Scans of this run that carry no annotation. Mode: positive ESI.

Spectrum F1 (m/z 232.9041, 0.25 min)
231.096 (41), 214.915 (100), 214.052 (41), 212.990 (34), 200.967 (35), 198.960 (35), 198.938 (57), 196.074 (36), 190.944 (55), 185.061 (41), 177.988 (42), 172.990 (43), 165.985 (65), 159.994 (33), 144.989 (34), 139.022 (44), 99.927 (38), 98.983 (33)

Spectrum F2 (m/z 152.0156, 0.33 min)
150.110 (38), 150.084 (34), 150.059 (33), 149.067 (33), 136.042 (37), 135.027 (35), 128.023 (48), 121.031 (38), 119.025 (46), 116.003 (46), 113.021 (42), 112.088 (42), 111.019 (39), 110.973 (62), 110.012 (100), 109.029 (39), 105.024 (43), 101.009 (38)

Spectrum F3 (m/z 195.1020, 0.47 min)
193.140 (85), 193.096 (71), 177.106 (60), 176.056 (74), 174.994 (90), 172.991 (65), 166.034 (74), 161.014 (63), 158.115 (75), 158.035 (84), 153.029 (65), 151.098 (60), 151.034 (69), 142.966 (100), 133.086 (71), 131.004 (76), 95.088 (65), 91.052 (59)

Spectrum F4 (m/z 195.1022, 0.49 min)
185.100 (66), 177.006 (64), 176.059 (57), 175.139 (56), 174.986 (51), 174.108 (79), 165.049 (92), 162.071 (93), 156.981 (80), 151.039 (77), 147.069 (59), 137.093 (72), 136.068 (84), 133.087 (100), 123.045 (61), 122.055 (54), 102.060 (75), 95.065 (95)

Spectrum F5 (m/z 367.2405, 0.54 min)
365.116 (16), 365.088 (24), 283.979 (19), 283.781 (27), 252.097 (17), 249.097 (34), 249.003 (19), 247.113 (21), 232.121 (16), 219.179 (20), 218.177 (100), 201.041 (16), 197.046 (19), 162.137 (21), 142.128 (17), 132.102 (17), 121.105 (20), 117.959 (17)

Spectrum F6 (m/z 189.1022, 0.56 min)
172.053 (19), 171.112 (14), 169.984 (10), 169.121 (17), 167.974 (24), 149.963 (15), 144.982 (17), 143.117 (78), 133.106 (19), 132.101 (100), 132.045 (20), 130.999 (14), 130.044 (15), 128.985 (16), 128.026 (14), 125.985 (14), 123.040 (16), 113.025 (17)

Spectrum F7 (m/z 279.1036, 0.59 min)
263.112 (58), 262.106 (46), 240.868 (38), 236.144 (61), 225.144 (38), 215.140 (49), 175.999 (41), 171.904 (49), 155.988 (43), 153.054 (52), 136.072 (44), 129.098 (50), 119.047 (47), 116.070 (100), 109.097 (37), 109.060 (37), 107.050 (61), 82.925 (44)

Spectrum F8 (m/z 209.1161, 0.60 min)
207.168 (42), 207.146 (100), 200.128 (49), 195.118 (55), 193.071 (69), 191.967 (52), 183.151 (67), 166.119 (68), 161.001 (42), 149.113 (51), 139.001 (51), 132.100 (54), 126.972 (49), 126.036 (46), 111.094 (45), 111.054 (52), 104.994 (48), 101.987 (74)

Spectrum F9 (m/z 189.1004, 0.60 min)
171.099 (10), 171.010 (19), 170.979 (41), 169.992 (47), 168.953 (33), 165.110 (31), 165.041 (44), 154.063 (52), 153.002 (29), 149.967 (69), 148.892 (32), 143.116 (100), 133.097 (36), 132.100 (35), 128.946 (34), 126.950 (30), 106.059 (35)

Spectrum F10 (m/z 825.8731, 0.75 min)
823.019 (100), 822.012 (63), 810.235 (94), 806.896 (63), 775.827 (78), 765.771 (61), 742.074 (67), 694.977 (85), 693.959 (67), 689.207 (63), 684.211 (83), 670.950 (70), 606.885 (78), 520.884 (78), 406.023 (81), 248.152 (59), 204.080 (72), 156.080 (76)

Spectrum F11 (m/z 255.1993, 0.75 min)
253.118 (100), 253.042 (53), 239.197 (80), 235.108 (54), 219.208 (41), 209.002 (44), 207.114 (38), 194.165 (45), 193.982 (58), 191.031 (41), 188.888 (42), 176.035 (56), 174.032 (42), 167.136 (44), 166.088 (47), 163.078 (76), 159.027 (65), 142.936 (38)

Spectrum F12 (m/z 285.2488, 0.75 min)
283.253 (77), 283.128 (81), 269.161 (90), 248.931 (67), 242.920 (100), 223.085 (69), 221.918 (92), 219.214 (65), 213.160 (79), 194.990 (92), 185.138 (65), 121.035 (69), 104.971 (62)

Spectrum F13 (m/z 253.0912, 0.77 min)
239.138 (51), 236.162 (39), 235.108 (48), 235.004 (57), 219.122 (35), 219.019 (58), 216.107 (58), 211.035 (29), 207.112 (100), 206.081 (53), 189.110 (68), 167.090 (62), 166.089 (92), 165.036 (64), 164.043 (56), 157.113 (73), 146.992 (49), 92.050 (65)

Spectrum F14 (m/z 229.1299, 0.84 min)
211.062 (40), 210.011 (46), 209.164 (57), 191.152 (44), 189.964 (43), 186.957 (37), 186.128 (44), 186.071 (23), 183.148 (37), 181.059 (38), 168.906 (22), 167.129 (36), 158.962 (46), 140.979 (53), 139.072 (60), 128.951 (36), 116.068 (100), 95.113 (55)

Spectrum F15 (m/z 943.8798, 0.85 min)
910.230 (47), 887.949 (69), 809.736 (69), 772.898 (43), 768.014 (74), 675.474 (100), 642.111 (53), 559.636 (60), 535.893 (45), 495.676 (43), 347.708 (66)

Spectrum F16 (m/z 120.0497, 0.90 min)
118.085 (66), 105.067 (100), 103.952 (57)

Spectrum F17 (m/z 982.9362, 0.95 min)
922.017 (100), 889.136 (36), 886.070 (27), 824.093 (28), 794.749 (32), 789.921 (28), 782.260 (36), 713.041 (31), 692.058 (31), 687.840 (26), 554.666 (28), 536.801 (28), 501.150 (26), 494.109 (35), 322.832 (31), 224.112 (28), 189.075 (29), 166.918 (50)

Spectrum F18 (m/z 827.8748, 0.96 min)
826.208 (23), 825.965 (100), 756.050 (25), 755.503 (23), 753.999 (23), 698.939 (22), 672.271 (24), 628.968 (22), 621.037 (25), 572.543 (28), 526.851 (23), 525.892 (25), 482.936 (24), 470.065 (22), 469.919 (23), 448.803 (31), 347.029 (24), 205.099 (31)

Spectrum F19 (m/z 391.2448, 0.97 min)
389.109 (26), 374.077 (25), 372.055 (25), 359.141 (25), 357.894 (25), 348.087 (35), 334.037 (27), 311.063 (38), 209.077 (45), 205.091 (36), 188.077 (29), 167.034 (25), 149.022 (100), 143.822 (20), 132.081 (40), 113.133 (35), 105.067 (32)

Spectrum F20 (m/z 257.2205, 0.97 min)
255.155 (17), 255.024 (100), 239.123 (65), 239.095 (54), 218.984 (54), 209.069 (80), 186.922 (56), 182.995 (67), 167.920 (70), 152.078 (46), 137.990 (96), 130.995 (52), 129.095 (61), 129.043 (16), 104.105 (51), 83.966 (7)

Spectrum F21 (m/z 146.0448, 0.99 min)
144.092 (31), 143.076 (53), 131.086 (15), 118.066 (100), 117.073 (37), 115.990 (5), 115.051 (37), 111.041 (32)

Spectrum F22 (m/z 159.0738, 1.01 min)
157.113 (5), 157.081 (100), 142.066 (28), 141.958 (23), 140.104 (17), 132.079 (23), 131.960 (24), 128.953 (23), 117.087 (26), 97.966 (30)

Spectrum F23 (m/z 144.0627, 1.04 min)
142.061 (54), 125.985 (84), 125.062 (64), 118.066 (100), 117.073 (51), 117.051 (72), 115.947 (87), 115.055 (84), 104.005 (77)

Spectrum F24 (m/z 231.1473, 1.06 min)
229.158 (64), 215.094 (30), 204.934 (36), 201.016 (34), 194.049 (27), 190.962 (13), 175.092 (45), 173.969 (23), 132.100 (40), 129.949 (33), 116.069 (100)

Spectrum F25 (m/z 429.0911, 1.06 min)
427.275 (27), 427.214 (44), 427.123 (30), 363.966 (33), 342.013 (36), 313.211 (42), 300.077 (30), 293.209 (40), 234.008 (42), 227.071 (41), 226.063 (100), 211.094 (33), 206.103 (36), 205.091 (46), 189.069 (26), 188.070 (48), 169.049 (55), 132.084 (27)

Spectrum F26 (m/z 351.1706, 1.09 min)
349.276 (54), 349.198 (56), 335.304 (49), 332.014 (57), 327.137 (51), 308.275 (65), 305.066 (52), 300.961 (71), 278.028 (79), 244.044 (54), 237.054 (71), 221.054 (71), 213.117 (60), 205.095 (54), 188.073 (100), 178.992 (56), 175.089 (51), 111.073 (57)

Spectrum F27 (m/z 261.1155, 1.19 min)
244.123 (20), 244.073 (17), 243.144 (19), 236.044 (16), 216.152 (16), 210.883 (22), 209.147 (17), 205.910 (21), 198.112 (35), 188.066 (17), 167.031 (17), 133.101 (16), 132.101 (100), 132.054 (17), 130.050 (25), 120.063 (18), 114.953 (23), 113.852 (19)

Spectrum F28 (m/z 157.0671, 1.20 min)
155.106 (100), 142.059 (67), 139.079 (83), 116.044 (19), 110.083 (19), 97.964 (31), 97.060 (87)

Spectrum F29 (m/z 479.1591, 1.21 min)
455.107 (31), 410.895 (58), 405.026 (32), 387.016 (31), 347.200 (32), 336.034 (49), 315.038 (51), 311.189 (43), 295.072 (56), 263.917 (40), 254.907 (46), 252.109 (44), 251.901 (31), 251.097 (100), 251.074 (39), 250.954 (31), 177.049 (36), 131.089 (59)

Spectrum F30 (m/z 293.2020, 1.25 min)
277.216 (25), 273.219 (27), 256.040 (27), 253.115 (25), 251.098 (61), 249.098 (28), 245.103 (39), 233.026 (29), 231.171 (26), 218.938 (43), 173.954 (27), 160.133 (100), 157.149 (28), 156.982 (27), 149.099 (32), 143.114 (29), 142.124 (31), 133.033 (26)

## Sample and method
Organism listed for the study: Homo sapiens
MS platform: maXis
Study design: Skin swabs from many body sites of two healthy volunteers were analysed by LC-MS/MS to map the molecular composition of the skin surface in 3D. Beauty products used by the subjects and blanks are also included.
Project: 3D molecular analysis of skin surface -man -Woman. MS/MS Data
